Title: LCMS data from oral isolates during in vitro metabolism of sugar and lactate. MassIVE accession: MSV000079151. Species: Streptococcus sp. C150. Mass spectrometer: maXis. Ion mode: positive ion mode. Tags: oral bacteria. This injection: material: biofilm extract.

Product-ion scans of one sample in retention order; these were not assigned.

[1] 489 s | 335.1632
**Dominant [above 50% of base peak]** 335.162
**Minor [5-20%]** 101.949; 150.970; 152.068; 158.023; 159.118; 171.120; 173.933; 187.975; 191.952; 197.132; 204.157; 208.999; 211.145; 250.908; 251.078; 252.006; 261.941; 270.880; 291.229; 292.909; 299.196; 301.217; 303.168; 313.199; 314.973; 319.233; 329.971

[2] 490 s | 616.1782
**Dominant [above 50% of base peak]** 557.163; 616.174
**Major [20-50%]** 558.167
**Minor [5-20%]** 498.149; 555.169; 559.165; 614.177
**Trace [below 5%]** 145.003; 215.082; 271.857; 358.105; 372.882; 413.852; 479.204; 485.164; 488.893; 492.416; 499.155; 508.212; 531.261; 535.352; 557.960; 558.275; 560.333; 561.906; 572.705; 598.240; 612.233

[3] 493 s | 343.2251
**Dominant [above 50% of base peak]** 341.207
**Major [20-50%]** 105.033; 163.075; 204.936; 343.223
**Minor [5-20%]** 118.960; 145.920; 159.125; 169.101; 171.112; 190.933; 192.924; 198.862; 206.112; 212.040; 215.090; 222.957; 223.969; 228.110; 228.983; 229.112; 232.948; 233.985; 247.083; 274.070; 278.981; 287.201; 308.095

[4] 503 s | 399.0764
**Dominant [above 50% of base peak]** 179.003; 399.073
**Major [20-50%]** 149.058; 160.991; 197.011
**Minor [5-20%]** 100.953; 105.033; 115.960; 147.980; 149.018; 150.062; 180.010; 195.064; 215.020; 237.956; 247.938; 277.902; 285.068; 286.086; 300.896; 308.972; 323.034; 326.988; 337.096; 355.327; 356.992; 358.003; 376.009

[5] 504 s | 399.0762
**Dominant [above 50% of base peak]** 399.074
**Major [20-50%]** 149.058; 160.991; 179.001
**Minor [5-20%]** 115.964; 117.955; 147.978; 150.063; 162.000; 168.000; 173.091; 197.013; 215.020; 230.953; 241.030; 297.093; 304.101; 305.936; 310.124; 311.127; 313.057; 343.221; 347.066; 353.027; 371.075; 376.990; 377.017; 389.079

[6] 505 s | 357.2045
**Dominant [above 50% of base peak]** 357.203
**Minor [5-20%]** 149.061; 164.990; 165.991; 199.930; 208.025; 220.932; 229.920; 235.094; 235.934; 238.998; 267.969; 277.146; 285.067; 285.928; 293.898; 294.120; 295.189; 297.924; 299.892; 311.096; 311.914; 327.182; 331.948; 340.189; 355.188; 355.221; 355.274

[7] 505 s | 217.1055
**Dominant [above 50% of base peak]** 179.001; 217.103
**Major [20-50%]** 105.031; 160.993; 197.012
**Minor [5-20%]** 105.055; 128.949; 140.986; 146.991; 147.986; 161.993; 162.995; 165.994; 174.916; 174.992; 177.033; 179.041; 180.010; 186.043; 193.048; 194.991; 195.045; 204.048; 206.105; 215.022; 215.047

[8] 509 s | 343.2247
**Dominant [above 50% of base peak]** 343.225
**Major [20-50%]** 341.209
**Minor [5-20%]** 163.073; 168.976; 192.979; 201.162; 210.992; 239.161; 249.039; 253.912; 254.934; 256.902; 257.112; 259.127; 265.048; 266.138; 269.058; 283.135; 283.775; 300.144; 301.182; 323.009; 325.180; 325.220; 334.193; 339.995; 341.133; 341.153

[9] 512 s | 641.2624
**Dominant [above 50% of base peak]** 476.182; 477.185; 641.259
**Major [20-50%]** 160.035; 458.171; 494.185; 609.224
**Minor [5-20%]** 146.062; 176.896; 178.042; 253.101; 278.111; 279.114; 289.134; 304.987; 311.099; 323.100; 343.210; 356.147; 357.142; 388.144; 423.159; 428.183; 451.217; 521.208; 610.227; 611.214; 638.333

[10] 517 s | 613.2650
**Dominant [above 50% of base peak]** 557.161
**Major [20-50%]** 273.148; 297.145; 309.179; 341.208; 355.080; 360.077; 361.158; 428.053; 496.162; 498.158; 522.213; 532.831; 553.194; 558.163
**Minor [5-20%]** 229.935; 250.105; 295.165; 347.011; 352.075; 404.184; 473.366; 476.845; 543.148; 545.163; 549.199; 556.160; 601.164

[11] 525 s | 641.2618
**Dominant [above 50% of base peak]** 344.173; 386.186; 641.254
**Major [20-50%]** 107.970; 182.047; 193.106; 211.062; 251.118; 263.980; 307.142; 327.251; 332.169; 358.149; 359.160; 368.174; 371.152; 374.152; 387.188; 390.424; 395.331; 426.836; 430.174; 476.246; 564.247; 576.196; 607.888; 623.251
**Minor [5-20%]** 548.803

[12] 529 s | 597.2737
**Dominant [above 50% of base peak]** 597.268
**Major [20-50%]** 523.234
**Minor [5-20%]** 214.108; 227.119; 251.179; 287.141; 327.153; 354.139; 361.968; 363.105; 371.162; 402.164; 464.986; 479.225; 482.682; 521.239; 532.895; 537.075; 537.246; 547.232; 555.223; 567.227; 568.223; 571.557; 580.253; 581.237; 581.282; 582.253

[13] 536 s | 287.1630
**Dominant [above 50% of base peak]** 287.161
**Minor [5-20%]** 103.057; 111.079; 120.077; 133.098; 149.013; 153.125; 158.110; 159.078; 161.090; 164.911; 173.893; 177.020; 203.177; 212.147; 220.861; 226.902; 236.953; 237.091; 238.887; 240.962; 244.909; 246.927; 254.207; 258.026; 272.142; 273.095; 285.275

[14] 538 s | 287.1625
**Dominant [above 50% of base peak]** 287.160
**Minor [5-20%]** 135.001; 143.085; 155.092; 166.076; 185.094; 187.141; 189.125; 204.882; 213.090; 217.192; 223.065; 229.160; 231.174; 233.091; 235.986; 238.890; 240.977; 241.212; 243.207; 262.927; 269.191; 270.194; 271.158; 271.254; 275.145; 285.242; 285.276

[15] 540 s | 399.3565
**Dominant [above 50% of base peak]** 296.293
**Minor [5-20%]** 115.964; 133.972; 135.001; 155.988; 159.118; 200.156; 212.907; 213.047; 224.935; 283.876; 297.296; 298.302; 314.182; 317.968; 323.195; 323.894; 338.928; 347.931; 348.990; 359.998; 373.955; 377.002; 378.998; 384.325; 388.009; 397.338; 399.359

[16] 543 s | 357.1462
**Dominant [above 50% of base peak]** 357.146
**Minor [5-20%]** 142.952; 147.946; 158.922; 165.090; 184.942; 189.065; 229.118; 230.884; 235.174; 240.129; 258.119; 276.957; 284.976; 293.100; 295.145; 296.199; 296.298; 297.124; 314.188; 315.093; 325.105; 334.236; 337.055; 343.203; 355.174; 355.203; 355.279

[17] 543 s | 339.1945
**Dominant [above 50% of base peak]** 337.105; 339.190
**Minor [5-20%]** 144.022; 163.071; 170.153; 201.103; 208.971; 209.158; 212.138; 229.112; 231.144; 231.171; 255.131; 255.154; 256.972; 273.128; 277.202; 294.133; 297.903; 299.172; 300.113; 302.064; 305.060; 317.035; 319.233; 321.173; 323.238; 337.236

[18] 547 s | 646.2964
**Dominant [above 50% of base peak]** 644.008
**Minor [5-20%]** 188.095; 213.105; 216.076; 216.954; 315.238; 323.207; 341.203; 345.245; 378.925; 386.177; 398.829; 412.999; 430.208; 444.189; 445.186; 446.204; 447.202; 449.138; 453.014; 462.201; 525.954; 589.104; 595.249; 600.047; 606.980; 613.262; 614.278

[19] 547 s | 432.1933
**Dominant [above 50% of base peak]** 432.190
**Major [20-50%]** 351.137; 414.185
**Minor [5-20%]** 107.084; 130.066; 166.084; 236.095; 251.110; 290.133; 294.116; 312.146; 320.906; 331.122; 332.191; 341.172; 341.899; 344.176; 354.173; 361.143; 374.144; 388.162; 389.174; 403.209; 405.155; 406.162; 406.196; 419.719; 423.172

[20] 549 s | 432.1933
**Dominant [above 50% of base peak]** 432.191
**Major [20-50%]** 316.139; 387.153; 414.181; 415.181
**Minor [5-20%]** 97.989; 156.956; 158.962; 193.073; 257.968; 272.133; 340.946; 344.177; 345.174; 355.140; 356.138; 369.138; 373.728; 384.988; 385.188; 386.187; 388.165; 389.180; 404.189; 405.160; 410.187; 417.159; 428.210

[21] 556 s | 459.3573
**Dominant [above 50% of base peak]** 459.354
**Minor [5-20%]** 107.088; 120.964; 132.990; 146.001; 147.115; 172.955; 177.160; 191.181; 218.979; 279.117; 321.134; 334.011; 335.179; 376.194; 383.260; 389.190; 394.654; 396.190; 401.241; 413.213; 415.165; 418.098; 419.128; 419.251; 420.111; 437.185; 456.693

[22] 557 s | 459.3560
**Dominant [above 50% of base peak]** 459.354
**Minor [5-20%]** 140.073; 163.077; 167.088; 206.001; 211.973; 216.055; 239.885; 253.076; 254.909; 314.853; 327.078; 339.265; 359.394; 379.177; 381.848; 384.419; 387.433; 396.190; 396.670; 396.915; 401.245; 417.195; 419.254; 429.215; 441.252; 444.092; 457.284

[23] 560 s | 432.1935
**Dominant [above 50% of base peak]** 432.190
**Major [20-50%]** 414.179
**Minor [5-20%]** 144.077; 204.085; 207.096; 251.115; 258.111; 301.193; 302.174; 303.140; 314.132; 316.143; 317.188; 327.172; 329.153; 330.161; 342.161; 344.173; 345.178; 358.152; 372.163; 386.183; 388.167; 389.173; 402.141; 404.194; 405.201; 417.175

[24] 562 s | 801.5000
**Dominant [above 50% of base peak]** 801.495
**Minor [5-20%]** 107.961; 204.103; 207.991; 278.031; 283.993; 341.215; 391.912; 467.074; 496.332; 508.838; 585.973; 595.464; 618.958; 622.027; 630.119; 633.956; 644.008; 645.021; 671.920; 680.802; 681.114; 704.280; 710.001; 731.528; 737.515; 785.197; 799.386

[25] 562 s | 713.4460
**Dominant [above 50% of base peak]** 713.441
**Trace [below 5%]** 232.028; 261.088; 269.921; 331.176; 341.193; 342.208; 365.125; 375.207; 437.863; 451.837; 457.353; 463.250; 525.182; 573.844; 583.952; 587.883; 608.805; 613.893; 613.943; 627.898; 631.513; 644.020; 669.199; 673.996; 710.447; 710.484; 711.402

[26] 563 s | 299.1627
**Dominant [above 50% of base peak]** 299.161
**Minor [5-20%]** 131.002; 156.112; 157.915; 196.094; 199.107; 199.146; 207.962; 223.106; 230.872; 239.201; 239.236; 241.160; 242.900; 250.927; 253.228; 255.217; 255.939; 257.244; 258.279; 259.286; 261.098; 263.169; 273.214; 278.164; 279.151; 281.188; 286.147

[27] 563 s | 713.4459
**Dominant [above 50% of base peak]** 713.441
**Trace [below 5%]** 132.988; 134.064; 150.973; 244.142; 252.857; 264.870; 310.212; 336.149; 357.198; 365.143; 366.142; 375.201; 390.959; 399.258; 409.286; 410.144; 414.269; 457.136; 484.376; 494.365; 514.596; 535.886; 560.850; 577.855; 658.003; 711.349; 711.434

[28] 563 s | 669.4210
**Dominant [above 50% of base peak]** 669.418
**Minor [5-20%]** 335.209; 365.133; 366.137; 653.273
**Trace [below 5%]** 143.082; 149.127; 213.114; 247.208; 297.114; 324.216; 325.834; 332.928; 339.196; 387.382; 392.199; 393.292; 396.847; 416.387; 480.237; 494.272; 495.016; 530.963; 565.233; 585.901; 613.598; 622.017; 630.308

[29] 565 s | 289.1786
**Dominant [above 50% of base peak]** 289.176
**Minor [5-20%]** 107.966; 117.090; 158.927; 159.113; 166.079; 170.106; 173.128; 185.080; 205.147; 207.173; 213.128; 226.949; 229.085; 233.121; 243.204; 269.188; 277.119; 282.944; 287.204
**Trace [below 5%]** 141.092; 171.112; 221.160; 231.205; 240.141; 245.191; 255.211; 286.059

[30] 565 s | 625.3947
**Dominant [above 50% of base peak]** 622.028; 625.393
**Major [20-50%]** 623.032
**Minor [5-20%]** 331.954; 351.956; 393.969; 455.988; 475.992; 477.987; 540.004; 541.006; 558.018
**Trace [below 5%]** 245.937; 373.963; 478.993

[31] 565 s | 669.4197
**Dominant [above 50% of base peak]** 669.419
**Minor [5-20%]** 258.947; 347.274; 365.131; 378.929; 404.153; 405.173; 457.166; 558.995; 594.357; 597.953; 622.027; 644.185; 648.800
**Trace [below 5%]** 245.943; 279.204; 289.161; 384.325; 401.939; 416.220; 435.090; 437.889; 463.254; 477.982; 540.906; 619.087; 638.776; 653.258

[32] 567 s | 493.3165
**Dominant [above 50% of base peak]** 493.312
**Minor [5-20%]** 250.212; 261.963; 381.179; 396.321; 429.884
**Trace [below 5%]** 90.970; 98.033; 139.071; 143.082; 152.056; 198.888; 215.100; 243.126; 244.116; 264.103; 295.990; 299.792; 301.210; 311.893; 334.098; 337.139; 382.190; 397.935; 414.059; 420.425; 437.177; 473.223

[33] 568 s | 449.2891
**Dominant [above 50% of base peak]** 449.286
**Minor [5-20%]** 107.963; 135.001; 137.135; 145.111; 156.077; 168.948; 173.005; 179.110; 199.101; 247.891; 253.107; 319.955; 341.862; 363.959; 377.122; 380.437; 407.034; 412.926; 414.966; 429.401
**Trace [below 5%]** 161.042; 166.934; 234.969; 365.156; 387.135; 389.885; 423.409

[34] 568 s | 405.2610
**Dominant [above 50% of base peak]** 405.261
**Minor [5-20%]** 161.965; 189.122; 215.146; 257.227; 266.853; 276.113; 286.854; 293.142; 294.133; 302.209; 308.941; 315.238; 323.160; 324.865; 331.140; 333.251; 334.990; 339.375; 342.897; 345.230; 345.977; 352.321; 362.177; 369.351; 389.202; 398.988; 402.142

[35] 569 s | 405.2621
**Dominant [above 50% of base peak]** 405.260
**Minor [5-20%]** 142.053; 143.068; 158.050; 183.106; 184.075; 194.159; 204.077; 214.959; 219.975; 224.962; 269.036; 283.257; 284.265; 293.131; 307.145; 321.177; 325.220; 338.218; 340.010; 357.875; 359.013; 365.179; 382.968; 385.191; 387.394; 399.194; 403.169

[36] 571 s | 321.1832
**Dominant [above 50% of base peak]** 321.180
**Minor [5-20%]** 131.089; 135.003; 135.114; 145.101; 151.151; 171.115; 187.152; 189.164; 191.944; 193.101; 215.143; 231.050; 239.879; 241.209; 253.136; 256.127; 263.211; 265.146; 265.950; 278.200; 279.230; 299.100; 301.113; 303.228; 304.229; 319.221; 319.321

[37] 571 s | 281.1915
**Dominant [above 50% of base peak]** 281.191
**Minor [5-20%]** 108.085; 123.116; 167.173; 168.101; 168.938; 182.073; 184.085; 190.961; 192.088; 195.117; 196.085; 209.133; 210.103; 211.107; 214.917; 223.114; 238.070; 238.144; 240.097; 241.951; 242.044; 253.163; 263.168; 268.158; 271.158; 272.174; 279.234

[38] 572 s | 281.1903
**Dominant [above 50% of base peak]** 281.188
**Major [20-50%]** 253.155
**Minor [5-20%]** 95.085; 109.095; 136.927; 137.134; 145.115; 162.946; 165.087; 176.152; 179.089; 183.095; 183.912; 189.038; 193.101; 197.095; 203.148; 207.176; 209.137; 212.927; 214.927; 222.182; 225.984; 226.936; 232.936; 236.151; 258.963; 266.158

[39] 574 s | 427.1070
**Dominant [above 50% of base peak]** 427.107
**Major [20-50%]** 105.033; 160.988; 179.003
**Minor [5-20%]** 106.024; 163.072; 179.075; 182.891; 197.009; 215.021; 219.096; 229.866; 281.189; 299.182; 314.009; 320.036; 322.040; 341.078; 347.099; 365.133; 367.143; 373.236; 381.104; 382.098; 387.178; 399.118; 400.108; 425.176

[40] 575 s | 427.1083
**Dominant [above 50% of base peak]** 427.105
**Major [20-50%]** 105.034; 160.987; 179.001; 365.134
**Minor [5-20%]** 135.022; 163.074; 197.011; 198.017; 223.056; 228.895; 270.945; 313.195; 313.988; 321.241; 351.108; 363.211; 368.151; 374.182; 383.034; 387.221; 399.117; 399.266; 407.219; 409.121; 415.692; 415.798; 425.311

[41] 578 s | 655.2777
**Dominant [above 50% of base peak]** 365.133
**Minor [5-20%]** 178.998; 310.184; 311.156; 311.201; 315.220; 329.252; 341.167; 346.166; 350.903; 366.137; 367.135; 384.173; 416.199; 419.226; 444.107; 473.864; 488.295; 490.205; 496.966; 527.474; 558.834; 598.551; 616.165; 627.269; 627.319; 629.809; 650.377

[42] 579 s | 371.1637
**Dominant [above 50% of base peak]** 371.163
**Minor [5-20%]** 101.953; 147.112; 215.175; 223.011; 224.172; 259.938; 273.981; 280.962; 290.018; 295.973; 306.072; 324.332; 327.395; 329.169; 330.058; 333.084; 333.215; 334.322; 335.305; 336.298; 338.995; 340.006; 346.203; 348.050; 355.954; 369.141; 369.225

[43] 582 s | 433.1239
**Dominant [above 50% of base peak]** 365.135
**Minor [5-20%]** 105.033; 163.081; 197.006; 198.013; 229.947; 243.098; 258.989; 278.151; 283.088; 301.103; 309.088; 334.222; 351.164; 357.977; 358.033; 359.206; 361.870; 366.139; 385.180; 390.156; 391.136; 407.689; 412.938; 417.089; 421.225; 427.930; 431.205

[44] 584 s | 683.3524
**Dominant [above 50% of base peak]** 341.208; 365.135
**Major [20-50%]** 366.136
**Minor [5-20%]** 342.211; 343.217; 344.225; 367.141
**Trace [below 5%]** 456.893

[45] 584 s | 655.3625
**Dominant [above 50% of base peak]** 365.136
**Major [20-50%]** 366.143
**Minor [5-20%]** 177.113; 210.189; 257.869; 273.928; 299.203; 302.244; 313.209; 315.202; 341.207; 353.203; 367.139; 463.875; 469.102; 512.282; 532.413; 536.052; 558.157; 581.962; 586.166; 587.106; 592.229; 616.173; 622.023; 628.831; 652.343; 653.528

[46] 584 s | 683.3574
**Dominant [above 50% of base peak]** 341.207; 365.135
**Major [20-50%]** 342.210
**Minor [5-20%]** 343.218; 366.139; 367.142

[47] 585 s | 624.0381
**Dominant [above 50% of base peak]** 622.029
**Minor [5-20%]** 540.007
**Trace [below 5%]** 477.989; 558.014

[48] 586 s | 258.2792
**Dominant [above 50% of base peak]** 258.279
**Major [20-50%]** 256.293
**Minor [5-20%]** 134.964; 146.960; 157.086; 158.925; 169.909; 175.076; 181.998; 190.126; 215.985; 216.939; 217.095; 220.968; 236.944; 240.266; 243.145

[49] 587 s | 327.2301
**Dominant [above 50% of base peak]** 327.231
**Minor [5-20%]** 242.075; 325.212
**Trace [below 5%]** 214.930; 218.196; 227.101; 253.212; 259.082; 262.918; 268.184; 269.879; 285.820; 287.222; 288.992; 297.169; 303.196; 310.317; 313.199; 320.888; 323.217; 323.976; 325.269

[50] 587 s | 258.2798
**Dominant [above 50% of base peak]** 258.278
**Minor [5-20%]** 79.006; 114.917; 131.110; 133.063; 140.917; 141.165; 171.115; 173.154; 177.126; 177.163; 184.036; 186.129; 190.164; 197.087; 208.062; 225.117; 233.897; 236.941; 256.264; 256.300

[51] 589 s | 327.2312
**Dominant [above 50% of base peak]** 327.230
**Major [20-50%]** 325.214
**Minor [5-20%]** 130.066
**Trace [below 5%]** 117.067; 138.944; 155.082; 162.939; 171.104; 187.168; 203.938; 206.996; 227.140; 242.918; 250.136; 250.949; 262.921; 265.862; 271.165; 276.202; 285.276; 291.219; 301.158; 305.126; 308.203; 308.266; 310.310; 311.229; 312.185
